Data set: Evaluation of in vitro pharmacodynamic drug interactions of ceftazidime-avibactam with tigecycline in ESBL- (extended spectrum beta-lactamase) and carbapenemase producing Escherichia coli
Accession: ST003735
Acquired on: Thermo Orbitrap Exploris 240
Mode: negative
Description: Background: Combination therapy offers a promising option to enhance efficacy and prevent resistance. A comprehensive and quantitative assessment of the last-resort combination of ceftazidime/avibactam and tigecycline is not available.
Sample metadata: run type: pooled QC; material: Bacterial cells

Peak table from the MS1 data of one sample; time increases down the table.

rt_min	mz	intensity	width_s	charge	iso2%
0.01	61.018	1.9e6	4	-	-
0.02	61.018	2.1e6	2	-	-
0.05	101.061	7.0e5	4	-	-
0.05	145.052	4.0e5	3	-	-
0.05	132.057	3.4e5	3	-	-
0.05	124.052	3.3e5	3	-	-
0.05	130.041	2.6e5	3	-	-
0.05	133.052	2.3e5	3	-	-
0.05	118.041	2.3e5	3	-	-
0.05	131.036	1.9e5	3	-	-
0.05	105.046	1.6e5	3	-	-
0.05	148.052	1.5e5	3	-	-
0.05	122.036	1.2e5	3	-	-
0.05	116.026	9.6e4	3	-	-
0.07	61.018	2.1e6	4	-	-
0.11	155.002	8.1e5	11	-	-
0.11	107.036	3.9e5	6	-	-
0.11	145.052	3.1e5	6	-	-
0.11	107.045	2.5e5	6	-	-
0.11	66.010	1.4e5	3	-	-
0.11	116.026	8.8e4	4	-	-
0.14	101.061	7.3e5	11	-	-
0.18	83.025	5.4e5	4	-	-
0.18	171.832	1.7e5	17	-	-
0.24	61.018	2.0e6	2	-	-
0.24	109.041	5.1e5	2	-	-
0.24	92.026	2.3e5	6	-	-
0.24	105.046	1.5e5	4	-	-
0.24	148.052	1.5e5	6	-	-
0.24	123.057	1.4e5	6	-	-
0.24	134.073	1.0e5	6	-	-
0.25	107.036	4.3e5	6	-	-
0.25	91.030	4.2e5	6	-	-
0.25	145.052	3.7e5	3	-	-
0.25	132.057	3.1e5	6	1	11
0.25	124.052	2.7e5	6	1	-
0.25	120.057	2.3e5	6	-	-
0.25	159.068	2.2e5	7	-	-
0.25	130.041	2.1e5	6	-	-
0.25	133.052	1.8e5	6	-	-
0.25	118.041	1.7e5	6	-	-
0.25	131.036	1.4e5	3	-	-
0.25	121.052	1.4e5	6	-	-
0.25	147.068	1.1e5	6	-	-
0.25	136.052	9.8e4	6	-	-
0.25	110.036	9.3e4	6	-	-
0.25	144.057	8.8e4	6	-	-
0.25	96.057	8.6e4	5	-	-
0.25	138.067	8.3e4	6	-	-
0.26	65.015	1.4e6	4	-	-
0.26	150.067	1.2e5	4	-	-
0.26	66.010	9.6e4	6	-	-
0.26	90.010	9.1e4	6	-	-
0.26	116.026	8.8e4	6	-	-
0.26	104.026	7.8e4	9	-	-
0.29	194.906	1.9e6	7	-	-
0.30	131.036	1.4e5	3	-	-
0.32	194.906	1.9e6	20	-	-
0.33	85.030	2.2e5	6	-	-
0.34	61.018	2.0e6	4	-	-
0.34	107.036	4.0e5	3	-	-
0.34	145.052	3.3e5	3	1	-
0.34	146.966	2.9e5	38	-	-
0.34	132.057	2.8e5	3	-	-
0.34	130.041	1.8e5	3	-	-
0.34	131.036	1.5e5	3	-	-
0.34	65.999	1.2e5	3	-	-
0.34	122.036	1.1e5	3	-	-
0.34	147.068	1.1e5	3	-	-
0.35	171.068	4.3e5	4	-	-
0.35	186.079	3.2e5	3	-	-
0.35	157.052	3.1e5	3	-	-
0.35	159.068	2.6e5	3	-	-
0.35	163.063	2.3e5	3	-	-
0.35	213.090	2.1e5	3	-	-
0.35	198.079	2.1e5	3	-	-
0.35	172.063	2.0e5	3	-	-
0.35	225.090	1.9e5	3	-	-
0.35	175.063	1.6e5	4	-	-
0.35	200.094	1.5e5	3	-	-
0.35	210.079	1.4e5	3	-	-
0.35	173.084	1.4e5	4	-	-
0.35	212.094	1.3e5	3	-	-
0.35	183.068	1.3e5	4	-	-
0.35	184.063	1.2e5	3	-	-
0.35	189.078	1.2e5	4	-	-
0.35	185.084	1.2e5	6	-	-
0.35	239.105	1.1e5	3	-	-
0.35	237.090	1.1e5	4	-	-
0.35	177.078	1.0e5	4	-	-
0.35	187.063	8.9e4	3	-	-
0.35	190.074	8.8e4	3	-	-
0.35	216.089	8.6e4	4	-	-
0.35	169.052	8.6e4	3	-	-
0.35	202.074	8.2e4	3	-	-
0.35	188.094	8.2e4	4	-	-
0.35	162.068	7.9e4	6	-	-
0.35	214.074	7.7e4	4	-	-
0.35	205.073	7.6e4	3	-	-
0.35	228.089	7.4e4	4	-	-
0.35	227.105	7.3e4	4	-	-
0.37	101.061	7.5e5	9	-	-
0.40	61.018	2.0e6	7	-	-
0.43	65.015	1.3e6	5	-	-
0.43	90.010	8.8e4	3	-	-
0.44	169.834	3.9e5	21	-	-
0.45	101.061	7.1e5	3	-	-
0.46	155.002	8.2e5	13	-	-
0.46	171.832	1.6e5	22	-	-
0.48	106.041	1.6e6	5	-	-
0.50	83.025	4.6e5	6	-	-
0.51	155.002	8.1e5	5	-	-
0.52	61.018	2.1e6	6	-	-
0.55	83.025	1.9e6	3	1	-
0.55	65.015	1.7e6	13	-	-
0.55	91.030	8.2e5	3	-	-
0.55	145.052	6.6e5	3	1	-
0.55	132.057	5.8e5	3	1	10
0.55	171.068	4.1e5	5	1	-
0.55	133.052	4.0e5	3	1	12
0.55	157.052	3.8e5	4	-	-
0.55	131.037	3.3e5	3	-	-
0.55	186.079	3.1e5	4	1	-
0.55	105.046	2.7e5	3	-	-
0.55	148.052	2.2e5	3	-	-
0.55	67.030	2.1e5	3	-	-
0.55	65.999	2.0e5	3	-	-
0.55	147.068	2.0e5	3	-	-
0.55	172.063	1.9e5	5	-	-
0.55	97.041	1.9e5	3	-	-
0.55	173.084	1.9e5	4	-	-
0.55	122.036	1.8e5	3	-	-
0.55	144.057	1.7e5	3	-	-
0.55	138.067	1.5e5	3	-	-
0.55	66.010	1.4e5	3	-	-
0.55	213.090	1.4e5	4	-	-
0.55	116.026	1.3e5	3	-	-
0.55	177.078	1.2e5	4	-	-
0.55	200.094	1.1e5	4	-	-
0.55	90.010	1.1e5	3	-	-
0.55	146.073	1.1e5	3	-	-
0.55	162.068	1.0e5	5	-	-
0.55	184.063	9.8e4	5	-	-
0.55	185.084	9.6e4	5	-	-
0.55	190.074	9.5e4	4	-	-
0.55	149.047	9.3e4	3	-	-
0.55	187.063	8.8e4	5	-	-
0.55	216.089	8.1e4	5	-	-
0.55	79.030	7.4e4	3	-	-
0.56	107.036	8.7e5	3	-	-
0.56	124.052	4.8e5	3	-	-
0.56	130.041	4.2e5	3	-	-
0.56	68.014	3.9e5	5	-	-
0.56	92.026	3.7e5	3	-	-
0.56	120.057	3.5e5	3	-	-
0.56	118.041	3.5e5	3	-	-
0.56	163.063	3.4e5	4	-	-
0.56	159.068	3.3e5	4	-	-
0.56	82.030	2.3e5	3	-	-
0.56	121.052	2.2e5	3	-	-
0.56	136.052	2.0e5	3	-	-
0.56	110.036	1.9e5	3	-	-
0.56	150.067	1.9e5	3	-	-
0.56	123.057	1.9e5	3	-	-
0.56	134.036	1.7e5	3	-	-
0.56	175.063	1.4e5	4	-	-
0.56	96.057	1.4e5	3	-	-
0.56	134.073	1.3e5	3	-	-
0.56	95.025	1.3e5	3	-	-
0.56	107.025	1.3e5	3	-	-
0.56	161.084	1.1e5	4	-	-
0.56	81.046	1.0e5	3	-	-
0.56	104.026	9.8e4	3	-	-
0.56	108.057	9.4e4	3	-	-
0.56	202.074	7.9e4	5	-	-
0.56	183.068	7.8e4	6	-	-
0.56	205.073	7.5e4	6	-	-
0.57	141.017	6.3e5	6	-	-
0.59	225.090	1.1e5	4	-	-
0.59	210.079	1.0e5	4	-	-
0.59	212.094	8.3e4	4	-	-
0.60	155.002	8.1e5	4	-	-
0.66	169.834	4.1e5	14	-	-
0.67	85.030	2.6e5	16	-	-
0.68	145.052	3.2e5	6	-	-
0.68	148.052	1.5e5	3	-	-
0.68	559.327	8.2e4	2	-	-
0.69	489.278	1.1e6	7	1	-
0.69	567.511	4.5e5	4	1	-
0.69	697.556	3.8e5	2	1	-
0.69	412.380	2.4e5	3	-	-
0.69	179.038	2.2e5	25	-	-
0.69	625.505	2.0e5	4	-	-
0.69	384.349	1.8e5	2	-	-
0.69	477.468	1.6e5	2	-	-
0.69	501.417	1.3e5	2	-	-
0.69	555.536	1.0e5	3	-	-
0.70	425.307	1.8e6	6	1	-
0.70	493.499	9.6e5	6	1	-
0.70	465.468	6.6e5	6	1	-
0.70	396.219	6.5e5	5	1	-
0.70	310.275	6.1e5	5	-	-
0.70	595.542	5.0e5	4	1	-
0.70	366.338	4.9e5	9	1	-
0.70	381.248	4.4e5	6	-	-
0.70	507.514	3.6e5	5	-	-
0.70	395.390	3.2e5	6	-	-
0.70	577.593	3.1e5	4	-	-
0.70	539.480	2.7e5	3	1	-
0.70	166.044	2.5e5	4	-	-
0.70	471.312	2.4e5	4	-	-
0.70	429.395	2.2e5	2	-	-
0.70	429.359	2.0e5	4	-	-
0.70	121.052	1.8e5	3	-	-
0.70	513.489	1.8e5	3	-	-
0.70	395.263	1.8e5	4	-	-
0.70	511.448	1.7e5	3	-	-
0.70	313.286	1.7e5	2	-	-
0.70	441.359	1.7e5	3	-	-
0.70	641.090	1.7e5	4	-	-
0.70	463.452	1.5e5	3	-	-
0.70	338.307	1.4e5	4	-	-
0.70	499.401	1.4e5	3	-	-
0.70	483.442	1.3e5	2	-	-
0.70	511.437	1.2e5	2	-	-
0.70	352.322	1.2e5	2	-	-
0.71	381.374	1.6e6	6	1	-
0.71	157.124	1.5e6	7	-	-
0.71	420.251	1.3e6	7	-	-
0.71	449.437	9.7e5	6	1	-
0.71	91.022	9.1e5	8	-	-
0.71	491.484	7.2e5	6	-	-
0.71	351.327	6.3e5	8	-	-
0.71	349.242	5.7e5	6	-	-
0.71	535.546	5.5e5	4	1	-
0.71	428.375	4.2e5	4	-	-
0.71	406.235	3.9e5	7	-	-
0.71	149.010	3.8e5	11	-	-
0.71	423.385	3.6e5	9	-	-
0.71	471.442	2.9e5	5	-	-
0.71	320.162	2.7e5	5	-	-
0.71	173.083	2.7e5	3	-	-
0.71	403.307	2.4e5	2	-	-
0.71	527.469	2.1e5	3	-	-
0.71	575.577	2.0e5	4	-	-
0.71	443.411	1.9e5	3	-	-
0.71	609.521	1.6e5	4	-	-
0.72	486.286	2.0e6	6	1	-
0.72	407.390	1.9e6	6	1	-
0.72	451.452	1.4e6	6	1	-
0.72	455.317	1.1e6	6	-	-
0.72	419.230	1.0e6	7	-	-
0.72	417.323	9.9e5	5	-	-
0.72	714.452	7.3e5	4	1	-
0.72	381.338	6.7e5	6	-	-
0.72	317.140	6.4e5	5	-	-
0.72	412.344	5.0e5	7	-	-
0.72	281.212	4.7e5	8	-	-
0.72	393.374	4.2e5	5	-	-
0.72	533.530	3.4e5	5	-	-
0.72	437.437	3.3e5	4	-	-
0.72	485.421	2.7e5	4	-	-
0.72	435.421	2.6e5	4	-	-
0.72	301.275	2.4e5	4	-	-
0.72	343.322	2.4e5	4	-	-
0.72	327.164	1.8e5	3	-	-
0.72	316.075	1.4e5	3	-	-
0.72	414.360	1.4e5	3	-	-
0.73	379.253	1.4e6	5	-	-
0.73	321.211	1.4e6	5	-	-
0.73	337.312	1.2e6	6	-	-
0.73	423.421	1.2e6	6	-	-
0.73	658.516	1.1e6	6	1	-
0.73	700.436	1.0e6	4	1	-
0.73	367.232	7.8e5	5	-	-
0.73	315.076	7.7e5	7	-	-
0.73	171.068	6.9e5	2	-	-
0.73	373.046	6.6e5	7	-	-
0.73	453.395	5.8e5	7	-	-
0.73	443.248	4.9e5	6	-	-
0.73	447.064	3.8e5	6	-	-
0.73	299.081	3.7e5	5	-	-
0.73	372.312	3.6e5	6	-	-
0.73	365.268	3.5e5	3	-	-
0.73	396.349	3.1e5	6	-	-
0.73	298.166	3.0e5	6	-	-
0.73	443.375	3.0e5	5	-	-
0.73	459.370	2.1e5	4	-	-
0.74	221.155	2.2e6	6	-	-
0.74	250.145	2.0e6	6	-	-
0.74	353.216	1.5e6	6	1	-
0.74	297.047	1.4e6	7	-	-
0.74	353.343	9.3e5	6	-	-
0.74	567.536	8.6e5	5	-	-
0.74	640.400	7.9e5	4	1	-
0.74	402.233	7.3e5	4	-	-
0.74	233.191	7.1e5	6	-	-
0.74	167.144	6.3e5	7	-	-
0.74	322.166	5.8e5	3	-	-
0.74	481.333	5.0e5	7	-	-
0.74	379.359	4.9e5	6	-	-
0.74	254.140	4.9e5	8	-	-
0.74	428.338	4.7e5	4	-	-
0.74	680.467	4.5e5	4	-	-
0.74	668.431	4.2e5	3	-	-
0.74	437.241	3.9e5	11	-	-
0.74	401.328	3.6e5	5	-	-
0.74	408.215	3.4e5	5	-	-
0.74	375.276	2.9e5	11	-	-
0.74	299.044	2.7e5	6	-	-
0.74	329.270	2.4e5	7	-	-
0.74	246.150	2.1e5	3	-	-
0.75	353.201	2.2e6	6	1	-
0.75	248.166	2.1e6	6	1	-
0.75	193.087	1.9e6	7	-	-
0.75	381.232	1.8e6	5	1	-
0.75	410.222	1.7e6	3	1	33
0.75	224.028	1.6e6	5	-	-
0.75	309.280	1.5e6	7	1	-
0.75	249.150	1.3e6	5	-	-
0.75	101.061	9.1e5	19	-	-
0.75	389.292	8.7e5	7	-	-
0.75	425.258	6.6e5	7	-	-
0.75	403.235	6.4e5	9	-	-
0.75	361.188	6.3e5	9	-	-
0.75	656.500	6.2e5	6	-	-
0.75	441.253	5.5e5	5	-	-
0.75	377.237	4.8e5	6	-	-
0.75	408.206	4.2e5	7	-	-
0.75	315.254	3.7e5	10	-	-
0.75	387.276	3.1e5	4	-	-
0.75	395.354	2.6e5	4	-	-
0.75	267.160	2.4e5	9	-	-
0.76	630.485	1.7e6	5	1	-
0.76	539.505	1.4e6	6	1	-
0.76	314.078	1.2e6	7	-	-
0.76	301.166	8.0e5	9	-	-
0.76	225.150	6.1e5	9	-	-
0.76	183.011	5.8e5	2	-	-
0.76	349.206	5.5e5	5	-	-
0.76	70.817	5.2e5	6	-	-
0.76	134.895	4.9e5	6	-	-
0.76	303.233	4.9e5	3	-	-
0.76	565.520	4.7e5	7	-	-
0.76	299.202	4.7e5	6	-	-
0.76	338.209	4.7e5	6	-	-
0.76	489.324	4.6e5	6	-	-
0.76	341.306	4.4e5	9	-	-
0.76	317.270	3.9e5	7	-	-
0.76	415.307	3.9e5	9	-	-
0.76	469.284	3.6e5	7	-	-
0.76	426.217	3.5e5	3	-	-
0.76	63.808	3.5e5	4	-	-
0.76	235.134	3.3e5	9	-	-
0.76	259.228	2.9e5	5	-	-
0.76	359.317	2.9e5	7	-	-
0.77	351.221	1.4e6	5	-	-
0.77	511.473	1.2e6	4	-	-
0.77	537.489	1.1e6	4	1	-
0.77	397.227	8.4e5	7	-	-
0.77	206.163	6.8e5	6	-	-
0.77	628.469	6.1e5	5	-	-
0.77	666.451	5.6e5	3	-	-
0.77	299.027	4.8e5	10	-	-
0.77	417.212	4.4e5	6	-	-
0.77	338.315	4.3e5	7	-	-
0.77	398.230	4.2e5	4	-	-
0.77	303.181	3.6e5	8	-	-
0.77	461.294	3.4e5	7	-	-
0.77	345.192	2.9e5	7	-	-
0.77	380.256	2.8e5	4	-	-
0.77	393.268	2.7e5	6	-	-
0.77	219.103	2.7e5	5	-	-
0.77	371.281	2.5e5	8	-	-
0.77	495.300	2.3e5	3	-	-
0.77	207.139	2.1e5	9	-	-
0.78	353.307	1.2e6	6	-	-
0.78	301.217	1.0e6	5	-	-
0.78	512.477	7.5e5	4	-	-
0.78	337.185	7.2e5	6	-	-
0.78	403.250	7.2e5	5	-	-
0.78	686.420	6.7e5	6	-	-
0.78	63.809	6.6e5	6	-	-
0.78	509.458	5.8e5	4	-	-
0.78	652.437	5.4e5	4	-	-
0.78	355.322	5.1e5	7	-	-
0.78	340.294	4.8e5	3	-	-
0.78	275.223	4.3e5	8	-	-
0.78	339.164	3.4e5	4	-	-
0.78	417.251	3.3e5	9	-	-
0.78	273.207	3.2e5	4	-	-
0.78	237.150	2.3e5	7	-	-
0.78	415.249	2.2e5	6	-	-
0.78	136.892	2.0e5	4	-	-
0.78	245.139	2.0e5	10	-	-
0.79	283.276	1.0e6	6	-	-
0.79	323.169	9.3e5	4	-	-
0.79	309.153	8.1e5	4	-	-
0.79	166.041	7.8e5	6	-	-
0.79	233.082	6.1e5	6	-	-
